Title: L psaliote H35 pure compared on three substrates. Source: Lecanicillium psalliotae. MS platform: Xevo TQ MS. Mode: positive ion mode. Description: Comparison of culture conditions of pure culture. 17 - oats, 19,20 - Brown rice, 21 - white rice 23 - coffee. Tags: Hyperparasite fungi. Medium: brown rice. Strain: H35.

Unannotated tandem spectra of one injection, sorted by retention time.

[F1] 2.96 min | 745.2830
(745.292, 789)
(730.200, 428)
(729.235, 422)
(728.224, 880)
(685.198, 500)
(645.284, 928)
(630.102, 636)
(587.158, 420)
(584.229, 477)
(569.135, 477)
(550.144, 421)
(544.184, 596)
(526.074, 886)
(451.136, 869)
(360.375, 398)
(268.074, 500)
(248.097, 497)
(188.034, 848)
(173.133, 403)
(164.034, 505)
(162.056, 999)
(162.047, 403)

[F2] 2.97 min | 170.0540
(158.065, 169)
(155.056, 180)
(154.062, 208)
(153.013, 303)
(152.105, 127)
(152.031, 159)
(151.036, 111)
(143.059, 111)
(143.049, 135)
(142.067, 999)
(140.047, 117)
(129.057, 127)
(128.050, 200)
(126.038, 230)
(124.072, 110)
(115.053, 852)
(114.052, 269)
(109.099, 175)
(107.087, 218)
(107.079, 206)
(96.040, 135)
(95.051, 125)

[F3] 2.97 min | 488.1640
(473.196, 112)
(472.194, 221)
(472.165, 69)
(471.186, 683)
(452.143, 91)
(419.092, 80)
(391.092, 132)
(389.103, 92)
(387.169, 212)
(356.174, 106)
(356.142, 84)
(331.078, 240)
(330.075, 999)
(327.119, 66)
(279.137, 176)
(265.119, 271)
(199.178, 100)
(185.167, 97)
(166.054, 224)
(140.070, 77)
(135.044, 178)
(100.021, 70)

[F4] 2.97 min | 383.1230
(366.138, 48)
(365.146, 110)
(364.135, 295)
(350.124, 83)
(339.140, 78)
(332.107, 39)
(321.129, 36)
(288.085, 32)
(285.084, 42)
(282.104, 36)
(269.081, 204)
(268.079, 999)
(267.069, 33)
(251.048, 87)
(225.077, 68)
(214.193, 33)
(211.058, 36)
(180.063, 121)
(154.084, 58)
(152.065, 36)
(141.054, 42)
(140.067, 59)

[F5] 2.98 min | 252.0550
(252.053, 122)
(238.103, 92)
(238.015, 999)
(237.097, 121)
(236.087, 309)
(234.074, 162)
(225.115, 145)
(223.071, 122)
(221.067, 132)
(212.085, 478)
(208.091, 106)
(207.079, 97)
(206.112, 506)
(194.086, 142)
(193.052, 158)
(191.029, 100)
(179.044, 97)
(178.095, 88)
(162.053, 93)
(161.089, 91)
(149.063, 94)
(135.027, 82)

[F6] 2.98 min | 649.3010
(633.255, 615)
(632.243, 387)
(631.247, 942)
(619.243, 142)
(618.265, 145)
(618.230, 144)
(617.233, 459)
(588.251, 130)
(537.185, 174)
(536.192, 230)
(535.192, 972)
(518.176, 182)
(518.154, 285)
(478.214, 136)
(477.209, 999)
(475.196, 360)
(459.201, 385)
(452.199, 153)
(452.181, 174)
(434.177, 295)
(363.138, 192)
(154.082, 173)

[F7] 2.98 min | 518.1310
(518.126, 999)
(503.196, 182)
(501.213, 349)
(500.200, 182)
(490.127, 864)
(483.171, 409)
(462.132, 294)
(444.118, 185)
(441.137, 174)
(407.158, 385)
(404.130, 296)
(388.123, 221)
(386.152, 166)
(385.170, 277)
(384.173, 169)
(344.126, 221)
(255.116, 157)
(198.088, 619)
(191.021, 338)
(184.075, 167)
(180.088, 353)
(154.085, 247)

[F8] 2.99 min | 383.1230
(365.138, 304)
(365.125, 111)
(364.135, 905)
(350.125, 109)
(339.140, 77)
(338.142, 72)
(337.069, 109)
(332.103, 62)
(319.068, 89)
(314.098, 62)
(283.096, 137)
(282.094, 583)
(269.091, 60)
(269.074, 101)
(268.079, 999)
(267.055, 48)
(263.053, 56)
(251.052, 50)
(238.108, 88)
(180.062, 256)
(165.062, 81)
(156.106, 59)

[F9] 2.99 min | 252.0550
(238.110, 190)
(238.015, 693)
(237.096, 174)
(236.093, 999)
(234.073, 378)
(223.079, 353)
(221.068, 247)
(220.087, 167)
(220.069, 167)
(212.093, 196)
(212.082, 524)
(212.041, 198)
(210.032, 268)
(197.057, 282)
(193.086, 262)
(193.050, 588)
(183.014, 155)
(165.052, 279)
(157.077, 245)
(150.997, 175)
(133.066, 194)
(59.077, 175)

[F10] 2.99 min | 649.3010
(634.261, 80)
(633.253, 330)
(632.249, 488)
(631.254, 833)
(588.258, 96)
(549.203, 153)
(536.196, 217)
(535.194, 999)
(519.186, 121)
(518.163, 396)
(477.209, 230)
(475.188, 103)
(459.198, 319)
(453.194, 145)
(452.192, 385)
(434.183, 244)
(363.145, 151)
(265.163, 99)
(262.106, 84)
(252.128, 74)
(186.114, 86)
(136.061, 109)

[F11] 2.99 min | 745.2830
(702.298, 340)
(699.333, 335)
(615.245, 276)
(572.168, 485)
(481.128, 296)
(470.058, 380)
(468.046, 430)
(421.047, 315)
(414.061, 374)
(379.056, 889)
(330.108, 999)
(287.148, 270)
(286.103, 305)
(278.009, 395)
(245.189, 355)
(216.072, 325)
(215.915, 400)
(185.096, 370)
(171.109, 335)
(171.065, 270)
(166.088, 420)
(72.078, 310)

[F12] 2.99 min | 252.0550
(238.016, 714)
(237.014, 648)
(236.102, 408)
(236.086, 681)
(234.077, 999)
(233.104, 395)
(233.050, 395)
(228.117, 441)
(228.102, 900)
(225.096, 496)
(221.073, 420)
(213.094, 364)
(212.085, 926)
(212.012, 364)
(206.102, 482)
(206.080, 592)
(194.087, 456)
(194.072, 734)
(193.051, 590)
(192.088, 543)
(150.053, 562)
(142.084, 445)

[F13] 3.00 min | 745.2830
(730.155, 291)
(728.318, 281)
(728.230, 322)
(702.298, 268)
(684.380, 347)
(646.288, 798)
(631.205, 339)
(605.209, 263)
(543.247, 329)
(538.130, 652)
(529.161, 323)
(428.175, 286)
(409.104, 418)
(313.140, 573)
(268.086, 390)
(253.091, 277)
(245.189, 999)
(242.086, 286)
(217.092, 516)
(188.038, 427)
(144.080, 321)
(143.108, 319)

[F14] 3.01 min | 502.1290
(502.133, 65)
(487.210, 79)
(485.219, 40)
(485.189, 34)
(485.141, 41)
(484.159, 145)
(469.195, 46)
(469.162, 37)
(460.216, 55)
(456.262, 79)
(401.187, 54)
(389.153, 60)
(372.129, 104)
(372.093, 38)
(371.083, 218)
(370.077, 999)
(339.055, 85)
(338.051, 642)
(304.141, 36)
(248.088, 38)
(135.044, 68)
(109.065, 41)

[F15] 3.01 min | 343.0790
(326.103, 216)
(325.104, 999)
(316.118, 42)
(315.120, 166)
(301.096, 92)
(300.108, 122)
(297.110, 134)
(283.099, 87)
(282.098, 361)
(276.114, 50)
(275.114, 373)
(274.092, 63)
(258.088, 95)
(230.091, 58)
(204.083, 66)
(203.081, 523)
(194.068, 105)
(189.067, 43)
(176.070, 87)
(166.070, 43)
(164.069, 122)
(152.046, 97)

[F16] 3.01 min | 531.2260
(515.203, 170)
(513.168, 44)
(489.221, 75)
(488.213, 277)
(433.164, 57)
(432.168, 114)
(431.165, 360)
(418.143, 39)
(416.145, 45)
(415.153, 59)
(415.134, 82)
(414.140, 390)
(399.150, 52)
(399.090, 47)
(398.147, 71)
(388.140, 183)
(359.130, 129)
(358.127, 999)
(314.031, 47)
(263.053, 45)
(205.034, 66)
(145.015, 51)

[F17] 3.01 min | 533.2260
(515.203, 191)
(489.218, 43)
(486.269, 49)
(435.170, 39)
(433.160, 87)
(432.166, 63)
(418.148, 67)
(416.150, 59)
(415.147, 127)
(402.165, 51)
(388.137, 149)
(360.140, 56)
(359.127, 259)
(358.128, 999)
(343.109, 44)
(274.116, 50)
(263.055, 44)
(248.096, 42)
(207.037, 42)
(205.035, 69)
(145.018, 92)
(140.073, 42)

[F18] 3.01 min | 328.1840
(314.102, 943)
(311.143, 74)
(311.101, 92)
(310.107, 70)
(300.126, 81)
(286.110, 83)
(270.037, 87)
(269.090, 72)
(231.162, 102)
(230.156, 145)
(229.156, 999)
(229.143, 292)
(216.137, 75)
(215.139, 670)
(211.145, 139)
(183.148, 596)
(169.134, 91)
(166.044, 91)
(140.073, 83)
(126.054, 83)
(86.098, 201)
(70.066, 497)

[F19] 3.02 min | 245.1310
(245.134, 165)
(231.085, 144)
(231.072, 108)
(230.077, 109)
(217.087, 122)
(216.139, 147)
(216.103, 234)
(216.067, 107)
(202.087, 96)
(201.081, 152)
(190.087, 108)
(190.039, 97)
(188.128, 215)
(166.051, 728)
(161.064, 113)
(155.052, 110)
(147.042, 129)
(145.055, 108)
(140.070, 389)
(133.065, 120)
(109.030, 112)
(86.098, 999)

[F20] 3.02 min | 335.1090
(335.107, 707)
(320.095, 546)
(319.122, 635)
(318.138, 876)
(318.085, 776)
(293.124, 512)
(293.105, 927)
(274.143, 564)
(263.140, 875)
(242.091, 972)
(220.123, 496)
(206.062, 557)
(194.114, 484)
(192.060, 502)
(188.068, 557)
(187.104, 539)
(175.084, 999)
(173.095, 686)
(146.060, 685)
(130.068, 739)
(122.068, 864)
(79.052, 594)

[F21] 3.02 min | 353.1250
(339.113, 43)
(336.148, 68)
(335.152, 81)
(334.090, 57)
(311.143, 70)
(310.142, 174)
(270.105, 43)
(254.101, 44)
(242.067, 49)
(237.121, 50)
(223.099, 154)
(222.097, 999)
(204.087, 44)
(193.052, 46)
(191.122, 57)
(180.085, 66)
(162.077, 154)
(137.071, 77)
(136.062, 227)
(109.065, 43)
(86.098, 43)
(81.027, 58)

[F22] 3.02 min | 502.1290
(502.123, 168)
(487.193, 207)
(486.147, 244)
(485.210, 237)
(484.154, 453)
(404.225, 232)
(404.126, 128)
(401.184, 309)
(371.083, 301)
(370.154, 129)
(370.078, 999)
(358.184, 128)
(338.049, 502)
(305.107, 151)
(273.070, 130)
(262.106, 221)
(239.076, 132)
(161.012, 132)
(153.052, 174)
(140.069, 146)
(135.044, 124)
(109.063, 180)

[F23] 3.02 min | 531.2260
(531.219, 999)
(516.189, 32)
(515.216, 19)
(515.196, 28)
(513.200, 24)
(489.217, 105)
(488.213, 409)
(471.197, 22)
(435.175, 31)
(433.159, 25)
(432.173, 99)
(432.141, 25)
(431.165, 472)
(415.143, 192)
(414.139, 607)
(388.133, 43)
(373.132, 23)
(359.135, 38)
(358.129, 95)
(344.086, 19)
(205.037, 33)
(145.016, 23)

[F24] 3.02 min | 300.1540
(289.073, 217)
(285.185, 257)
(284.103, 270)
(284.080, 234)
(283.100, 225)
(282.102, 424)
(276.058, 295)
(260.087, 246)
(256.108, 218)
(249.164, 290)
(245.147, 718)
(242.098, 913)
(242.041, 213)
(227.146, 232)
(226.072, 211)
(216.121, 430)
(202.101, 192)
(161.064, 222)
(143.094, 999)
(140.141, 263)
(140.071, 271)
(123.114, 319)

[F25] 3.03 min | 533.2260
(518.216, 142)
(518.188, 154)
(517.205, 269)
(516.179, 208)
(516.155, 137)
(492.050, 133)
(490.219, 312)
(489.214, 583)
(435.172, 141)
(433.170, 302)
(432.168, 533)
(431.170, 142)
(418.148, 455)
(416.148, 282)
(415.141, 999)
(414.142, 158)
(400.154, 160)
(359.127, 127)
(358.126, 453)
(274.108, 182)
(232.093, 224)
(145.013, 177)

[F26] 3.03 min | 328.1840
(314.100, 571)
(312.130, 178)
(312.086, 134)
(311.195, 140)
(311.098, 140)
(310.120, 489)
(310.084, 159)
(309.114, 753)
(282.081, 258)
(249.009, 135)
(247.025, 140)
(230.156, 363)
(229.155, 999)
(215.138, 146)
(208.031, 723)
(185.166, 175)
(185.067, 135)
(183.146, 141)
(182.051, 624)
(147.043, 144)
(95.063, 138)
(70.065, 274)

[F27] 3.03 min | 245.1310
(245.129, 206)
(232.052, 196)
(232.031, 268)
(231.076, 213)
(229.038, 150)
(216.102, 232)
(204.101, 191)
(202.084, 145)
(201.093, 291)
(201.065, 999)
(190.047, 291)
(188.128, 397)
(188.099, 182)
(172.040, 360)
(170.119, 371)
(166.049, 555)
(162.052, 373)
(152.071, 207)
(144.043, 779)
(140.069, 221)
(86.096, 207)
(83.049, 181)

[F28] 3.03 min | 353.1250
(353.125, 120)
(339.118, 55)
(338.072, 45)
(336.104, 44)
(335.141, 46)
(311.150, 72)
(310.144, 82)
(305.382, 57)
(305.189, 84)
(294.098, 50)
(293.095, 66)
(267.114, 52)
(255.078, 41)
(223.102, 126)
(222.097, 999)
(195.106, 46)
(190.119, 43)
(180.084, 95)
(162.077, 195)
(138.050, 42)
(136.063, 152)
(135.067, 49)

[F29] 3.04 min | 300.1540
(285.185, 317)
(285.107, 359)
(284.090, 762)
(283.094, 286)
(282.134, 418)
(268.055, 364)
(259.099, 451)
(257.086, 537)
(256.151, 434)
(246.094, 321)
(244.067, 343)
(241.094, 289)
(238.144, 999)
(219.965, 346)
(204.016, 375)
(203.063, 296)
(197.126, 393)
(197.076, 299)
(196.135, 970)
(188.035, 346)
(160.111, 389)
(123.078, 364)

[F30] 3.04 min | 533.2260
(533.219, 502)
(518.219, 153)
(517.215, 544)
(517.189, 206)
(516.211, 117)
(516.182, 275)
(492.225, 343)
(489.216, 555)
(474.213, 247)
(436.179, 115)
(435.175, 823)
(434.140, 183)
(433.167, 141)
(432.172, 439)
(419.153, 213)
(418.149, 999)
(416.142, 179)
(415.144, 566)
(414.141, 129)
(375.163, 130)
(374.159, 505)
(333.114, 134)

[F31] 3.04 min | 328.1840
(328.185, 236)
(314.102, 290)
(312.065, 225)
(311.089, 197)
(310.162, 309)
(310.128, 454)
(310.104, 598)
(309.119, 848)
(295.081, 228)
(285.038, 253)
(265.116, 226)
(229.155, 873)
(226.089, 198)
(208.028, 999)
(206.081, 205)
(182.049, 611)
(178.051, 316)
(176.084, 210)
(165.056, 238)
(140.073, 235)
(86.093, 216)
(70.065, 278)

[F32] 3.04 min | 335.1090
(320.120, 240)
(319.128, 959)
(318.132, 414)
(318.100, 160)
(317.113, 315)
(304.088, 213)
(304.073, 224)
(302.102, 200)
(293.025, 210)
(275.955, 194)
(221.089, 380)
(208.094, 235)
(207.112, 353)
(190.084, 735)
(189.014, 190)
(188.069, 380)
(180.089, 308)
(176.098, 181)
(175.083, 308)
(135.035, 251)
(130.074, 208)
(130.050, 999)

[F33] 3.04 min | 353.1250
(353.127, 243)
(338.119, 38)
(336.056, 54)
(335.039, 102)
(334.109, 49)
(313.090, 43)
(312.081, 66)
(309.090, 53)
(296.096, 39)
(293.098, 54)
(266.088, 36)
(223.099, 92)
(222.098, 999)
(214.089, 39)
(195.109, 41)
(190.120, 66)
(190.046, 37)
(180.088, 111)
(162.075, 169)
(159.046, 36)
(136.062, 137)
(109.025, 53)

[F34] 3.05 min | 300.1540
(283.104, 411)
(283.058, 483)
(282.182, 365)
(276.166, 367)
(259.094, 543)
(255.115, 411)
(245.094, 397)
(243.058, 473)
(239.065, 575)
(226.061, 447)
(216.125, 999)
(214.138, 511)
(191.009, 595)
(188.040, 423)
(175.080, 403)
(172.133, 404)
(154.077, 532)
(148.049, 442)
(123.118, 449)
(115.042, 491)
(102.091, 430)
(70.068, 475)

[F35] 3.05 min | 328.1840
(328.185, 408)
(314.100, 417)
(312.145, 373)
(312.087, 491)
(310.130, 555)
(310.103, 849)
(310.078, 838)
(309.114, 444)
(286.104, 625)
(284.147, 504)
(280.090, 367)
(265.118, 454)
(257.052, 374)
(236.062, 371)
(229.155, 999)
(208.031, 669)
(208.019, 414)
(207.157, 400)
(195.082, 478)
(182.048, 484)
(152.037, 387)
(86.097, 747)

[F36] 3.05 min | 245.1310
(231.085, 194)
(231.063, 142)
(230.079, 165)
(229.047, 142)
(218.087, 221)
(216.108, 112)
(216.066, 140)
(215.092, 240)
(214.092, 166)
(203.062, 159)
(202.076, 221)
(201.066, 332)
(200.051, 174)
(199.074, 171)
(198.134, 187)
(192.063, 130)
(186.034, 128)
(173.086, 125)
(166.049, 999)
(162.054, 132)
(140.070, 434)
(96.043, 150)

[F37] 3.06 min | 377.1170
(360.142, 18)
(360.124, 15)
(359.135, 93)
(294.126, 17)
(245.091, 10)
(244.091, 108)
(243.087, 999)
(200.081, 32)
(198.065, 37)
(172.086, 32)

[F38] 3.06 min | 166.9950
(153.019, 218)
(148.040, 433)
(141.042, 224)
(138.057, 378)
(120.044, 390)
(110.059, 999)
(93.034, 581)
(92.051, 243)

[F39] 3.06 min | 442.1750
(427.154, 166)
(425.178, 268)
(424.175, 578)
(406.163, 229)
(383.141, 220)
(343.116, 749)
(329.168, 879)
(312.143, 340)
(312.118, 166)
(310.099, 164)
(303.121, 360)
(286.111, 372)
(272.073, 195)
(261.116, 205)
(259.129, 221)
(258.121, 164)
(252.122, 329)
(193.071, 200)
(166.052, 398)
(140.072, 419)
(118.087, 999)
(113.059, 163)

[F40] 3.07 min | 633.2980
(615.246, 358)
(590.249, 184)
(589.283, 102)
(534.224, 139)
(533.214, 542)
(519.188, 542)
(516.194, 149)
(502.170, 124)
(460.204, 217)
(459.201, 999)
(442.190, 158)
(441.189, 701)
(416.187, 124)
(345.131, 370)
(329.100, 107)
(328.112, 280)
(328.093, 151)
(310.090, 106)
(288.120, 125)
(274.109, 104)
(253.072, 137)
(160.061, 176)

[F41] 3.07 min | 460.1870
(446.126, 221)
(445.123, 300)
(442.185, 291)
(441.185, 263)
(416.187, 387)
(397.209, 238)
(361.127, 337)
(359.074, 544)
(349.108, 265)
(348.105, 536)
(333.115, 254)
(332.076, 309)
(330.098, 999)
(319.043, 514)
(317.111, 324)
(287.112, 363)
(274.103, 229)
(194.084, 244)
(193.054, 319)
(181.073, 215)
(166.050, 418)
(140.070, 270)

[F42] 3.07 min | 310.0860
(310.085, 143)
(295.094, 178)
(294.136, 89)
(292.120, 174)
(279.104, 175)
(278.101, 999)
(274.106, 101)
(270.116, 129)
(268.091, 122)
(267.119, 100)
(266.117, 118)
(250.103, 96)
(248.092, 75)
(234.080, 135)
(217.049, 78)
(212.070, 105)
(211.060, 287)
(206.093, 100)
(206.078, 81)
(193.049, 327)
(174.068, 89)
(110.066, 80)

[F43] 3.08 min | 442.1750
(442.182, 822)
(425.172, 202)
(424.177, 306)
(423.176, 174)
(400.228, 194)
(357.177, 215)
(343.107, 229)
(342.105, 232)
(329.170, 617)
(327.159, 177)
(327.142, 166)
(312.145, 190)
(312.122, 164)
(286.110, 156)
(284.101, 235)
(272.075, 262)
(258.120, 142)
(166.047, 210)
(152.054, 174)
(143.072, 155)
(140.072, 280)
(118.085, 999)

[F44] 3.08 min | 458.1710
(440.167, 540)
(422.155, 290)
(359.111, 353)
(348.109, 367)
(341.100, 310)
(315.087, 292)
(314.092, 319)
(313.104, 251)
(301.103, 292)
(296.090, 237)
(288.124, 437)
(287.107, 246)
(286.109, 999)
(277.105, 238)
(259.102, 268)
(258.111, 606)
(235.091, 376)
(233.080, 284)
(189.054, 242)
(166.050, 673)
(152.056, 408)
(140.072, 495)

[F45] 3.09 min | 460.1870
(442.182, 618)
(349.109, 264)
(348.109, 999)
(343.115, 244)
(342.103, 273)
(332.075, 228)
(303.116, 259)
(295.152, 252)
(286.109, 267)
(277.141, 183)
(261.112, 200)
(259.115, 277)
(258.112, 288)
(248.099, 192)
(244.123, 208)
(237.108, 205)
(166.052, 402)
(155.072, 207)
(140.070, 394)
(138.054, 200)
(135.041, 321)
(109.064, 248)

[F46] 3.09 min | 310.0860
(310.085, 586)
(296.090, 448)
(295.096, 436)
(286.107, 235)
(281.060, 308)
(278.103, 999)
(270.109, 526)
(268.099, 452)
(267.089, 295)
(263.099, 255)
(253.065, 379)
(211.063, 457)
(201.050, 696)
(195.078, 240)
(193.047, 525)
(173.051, 401)
(166.053, 273)
(162.060, 222)
(145.064, 304)
(140.070, 453)
(97.026, 243)
(85.067, 321)

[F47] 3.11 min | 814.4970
(633.196, 16)
(310.130, 24)
(280.120, 19)
(266.102, 94)
(248.095, 32)
(246.187, 134)
(245.186, 999)
(228.082, 16)
(227.174, 22)
(199.179, 76)
(193.054, 18)
(158.080, 16)
(154.086, 35)
(153.053, 41)
(141.074, 51)
(140.070, 378)
(135.044, 26)
(132.101, 77)
(109.028, 103)
(87.098, 39)
(86.096, 816)
(81.033, 26)

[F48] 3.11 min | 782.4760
(750.152, 100)
(737.224, 83)
(649.257, 108)
(639.145, 47)
(457.195, 58)
(440.166, 57)
(422.148, 109)
(382.100, 88)
(315.092, 89)
(258.124, 48)
(246.191, 72)
(245.186, 999)
(241.082, 51)
(232.093, 57)
(213.091, 47)
(212.092, 50)
(212.081, 48)
(199.178, 74)
(140.066, 45)
(111.084, 53)
(87.100, 59)
(86.096, 707)

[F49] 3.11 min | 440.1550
(425.224, 290)
(423.153, 294)
(422.167, 407)
(396.179, 259)
(396.149, 331)
(341.105, 515)
(328.107, 268)
(309.081, 306)
(308.080, 945)
(301.110, 506)
(286.107, 999)
(283.097, 622)
(266.089, 305)
(262.132, 354)
(217.096, 262)
(204.065, 539)
(166.053, 329)
(140.070, 663)
(135.045, 325)
(109.064, 522)
(102.093, 378)
(84.085, 286)

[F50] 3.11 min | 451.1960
(437.190, 86)
(436.190, 99)
(434.196, 345)
(433.201, 999)
(418.149, 204)
(391.190, 159)
(373.176, 268)
(335.139, 105)
(334.127, 189)
(320.109, 201)
(306.131, 201)
(305.066, 133)
(292.118, 114)
(276.148, 88)
(259.101, 92)
(248.090, 495)
(246.106, 123)
(209.083, 105)
(206.041, 100)
(154.087, 186)
(140.073, 325)
(135.045, 119)

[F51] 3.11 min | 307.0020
(293.088, 247)
(292.154, 199)
(290.144, 345)
(290.110, 914)
(289.123, 325)
(280.061, 319)
(279.052, 999)
(278.105, 201)
(278.018, 337)
(256.094, 273)
(251.056, 367)
(250.046, 210)
(232.096, 180)
(223.966, 369)
(223.953, 337)
(194.086, 276)
(172.056, 194)
(164.072, 304)
(153.055, 216)
(148.074, 199)
(140.071, 624)
(135.038, 180)

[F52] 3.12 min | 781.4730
(746.244, 109)
(668.247, 115)
(634.217, 211)
(594.084, 184)
(573.111, 113)
(554.433, 103)
(518.190, 99)
(476.107, 127)
(475.158, 88)
(473.144, 86)
(459.110, 116)
(420.103, 94)
(419.138, 159)
(410.209, 100)
(404.153, 91)
(396.170, 97)
(274.101, 169)
(245.187, 999)
(212.093, 259)
(140.070, 146)
(135.045, 184)
(86.096, 735)

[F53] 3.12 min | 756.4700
(458.183, 179)
(441.188, 80)
(440.169, 132)
(432.164, 68)
(414.152, 89)
(397.152, 81)
(396.141, 70)
(352.113, 86)
(301.109, 130)
(286.104, 141)
(266.101, 195)
(248.089, 461)
(246.193, 139)
(245.185, 999)
(235.094, 86)
(209.084, 105)
(199.178, 62)
(166.050, 53)
(153.056, 86)
(140.069, 353)
(132.103, 54)
(86.097, 690)

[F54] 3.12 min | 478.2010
(463.165, 323)
(460.186, 269)
(437.198, 220)
(436.195, 898)
(418.182, 479)
(379.153, 220)
(366.127, 220)
(365.136, 612)
(364.113, 214)
(363.133, 286)
(362.126, 215)
(349.105, 527)
(348.106, 999)
(332.075, 635)
(274.102, 209)
(263.134, 209)
(262.103, 214)
(255.120, 844)
(250.106, 263)
(248.089, 418)
(180.084, 240)
(121.067, 220)

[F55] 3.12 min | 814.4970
(536.219, 88)
(379.090, 52)
(352.123, 67)
(304.172, 297)
(304.158, 188)
(267.100, 55)
(266.104, 88)
(248.092, 113)
(246.198, 59)
(246.184, 180)
(245.188, 910)
(242.112, 60)
(205.097, 338)
(199.179, 76)
(188.069, 359)
(166.051, 54)
(158.081, 54)
(146.062, 57)
(140.070, 477)
(132.101, 80)
(87.098, 77)
(86.096, 999)

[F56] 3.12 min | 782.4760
(634.219, 252)
(564.085, 175)
(559.144, 245)
(458.147, 211)
(455.102, 151)
(444.123, 165)
(432.168, 187)
(403.064, 204)
(296.103, 216)
(266.102, 285)
(248.093, 254)
(247.196, 345)
(245.185, 726)
(227.078, 180)
(167.070, 158)
(163.034, 173)
(155.073, 290)
(140.070, 228)
(132.105, 177)
(86.099, 350)
(86.093, 999)
(72.082, 367)

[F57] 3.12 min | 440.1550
(440.154, 999)
(423.129, 309)
(422.155, 438)
(421.155, 326)
(398.178, 414)
(341.103, 696)
(334.732, 356)
(328.112, 631)
(327.123, 371)
(325.103, 323)
(310.093, 787)
(309.129, 283)
(308.077, 705)
(301.107, 839)
(288.103, 329)
(286.107, 856)
(283.098, 723)
(274.107, 362)
(140.072, 516)
(137.061, 295)
(136.059, 353)
(135.043, 652)

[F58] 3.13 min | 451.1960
(437.145, 281)
(436.188, 147)
(434.200, 173)
(433.194, 999)
(433.152, 160)
(415.143, 145)
(391.178, 258)
(373.176, 451)
(369.161, 311)
(335.128, 169)
(320.115, 482)
(306.131, 194)
(292.114, 136)
(280.120, 275)
(275.125, 259)
(248.090, 328)
(232.094, 255)
(154.085, 645)
(153.049, 143)
(140.070, 180)
(135.043, 160)
(109.027, 167)

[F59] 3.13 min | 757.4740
(710.164, 128)
(662.233, 151)
(625.242, 175)
(557.317, 186)
(556.125, 286)
(442.156, 275)
(414.156, 132)
(373.199, 196)
(266.103, 264)
(248.090, 481)
(246.183, 261)
(245.185, 999)
(239.056, 153)
(235.086, 168)
(230.076, 133)
(221.088, 146)
(205.089, 123)
(184.166, 130)
(184.071, 342)
(140.067, 183)
(109.025, 161)
(86.096, 658)

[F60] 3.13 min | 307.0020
(292.071, 464)
(290.135, 520)
(289.110, 413)
(289.076, 219)
(278.102, 260)
(274.105, 537)
(264.096, 354)
(263.184, 249)
(250.077, 281)
(249.037, 210)
(246.112, 423)
(243.169, 530)
(241.971, 210)
(226.080, 224)
(223.964, 715)
(211.056, 329)
(195.079, 245)
(194.083, 327)
(193.044, 704)
(153.054, 519)
(140.074, 999)
(102.057, 482)

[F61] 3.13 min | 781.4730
(748.234, 196)
(639.218, 218)
(599.238, 210)
(570.208, 187)
(565.359, 193)
(487.079, 210)
(396.149, 173)
(329.062, 182)
(304.162, 329)
(274.106, 283)
(262.107, 350)
(245.187, 999)
(241.082, 587)
(228.095, 185)
(211.184, 201)
(206.099, 184)
(205.096, 595)
(198.147, 373)
(177.055, 165)
(140.071, 384)
(112.040, 168)
(86.096, 589)

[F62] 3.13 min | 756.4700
(677.253, 243)
(641.189, 236)
(554.183, 271)
(499.097, 246)
(458.175, 312)
(436.408, 226)
(436.210, 281)
(432.168, 330)
(391.191, 312)
(304.171, 290)
(274.125, 212)
(266.091, 229)
(248.086, 558)
(245.182, 999)
(206.052, 299)
(205.095, 230)
(188.066, 701)
(184.067, 584)
(140.073, 344)
(87.098, 292)
(86.098, 819)
(83.052, 219)

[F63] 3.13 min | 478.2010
(463.174, 73)
(461.190, 135)
(447.172, 58)
(437.202, 156)
(436.193, 829)
(419.190, 90)
(418.187, 367)
(366.142, 147)
(366.126, 60)
(365.135, 635)
(349.111, 263)
(348.109, 999)
(262.105, 77)
(255.124, 101)
(248.093, 60)
(193.048, 56)
(166.050, 57)
(138.058, 101)
(136.063, 69)
(135.045, 123)
(124.043, 63)
(109.063, 65)
